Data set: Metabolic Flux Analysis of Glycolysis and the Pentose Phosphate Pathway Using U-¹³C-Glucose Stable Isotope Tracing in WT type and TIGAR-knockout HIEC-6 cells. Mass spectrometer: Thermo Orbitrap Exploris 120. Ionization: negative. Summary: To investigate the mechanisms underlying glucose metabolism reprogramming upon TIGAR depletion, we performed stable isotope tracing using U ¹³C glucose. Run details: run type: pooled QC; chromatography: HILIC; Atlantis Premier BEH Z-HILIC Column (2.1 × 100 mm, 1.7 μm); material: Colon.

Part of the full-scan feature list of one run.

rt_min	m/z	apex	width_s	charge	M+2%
4.28	308.0308	2.9e5	3	-	-
4.28	73.0295	2.7e5	23	-	-
4.28	76.2561	1.8e5	4	-	-
4.29	1008.9697	6.8e5	8	-	-
4.29	873.9846	6.6e5	6	-	-
4.29	1037.9911	4.4e5	1	-	-
4.29	482.9795	3.8e5	6	-	-
4.29	751.4815	2.5e5	5	-	-
4.29	673.0280	2.5e5	3	-	-
4.29	1038.4910	2.4e5	3	-	-
4.29	780.5021	2.4e5	5	-	-
4.29	833.9576	2.3e5	10	-	-
4.29	235.9794	1.8e5	6	-	-
4.29	381.0092	2.5e5	5	-	-
4.29	860.9948	2.4e5	6	-	-
4.29	672.9705	1.9e5	10	-	-
4.30	821.5035	4.2e5	5	-	-
4.30	650.0128	2.1e5	6	-	-
4.30	401.1300	2.0e5	3	-	-
4.30	832.9831	8.0e5	5	2	-
4.30	223.0275	5.8e5	2	-	-
4.30	915.4871	3.4e5	5	2	-
4.30	863.0060	3.1e5	2	-	-
4.30	997.4897	2.7e5	5	-	-
4.30	792.9846	2.6e5	4	-	-
4.30	460.1672	2.6e5	1	-	-
4.30	307.9975	2.4e5	5	-	-
4.30	318.9799	2.3e5	5	-	-
4.31	423.1120	1.2e6	3	1	-
4.31	387.0110	3.0e5	5	-	-
4.31	926.9667	6.5e5	6	1	-
4.31	895.0185	4.0e5	3	-	-
4.31	365.1353	2.0e5	4	-	-
4.32	874.4856	2.8e5	6	-	-
4.32	483.1331	2.4e5	3	-	-
4.32	845.4652	2.1e5	1	-	-
4.32	636.0097	1.9e5	5	-	-
4.32	203.0866	1.5e6	3	-	-
4.32	567.0063	9.6e5	15	-	-
4.32	927.4682	2.1e5	5	2	-
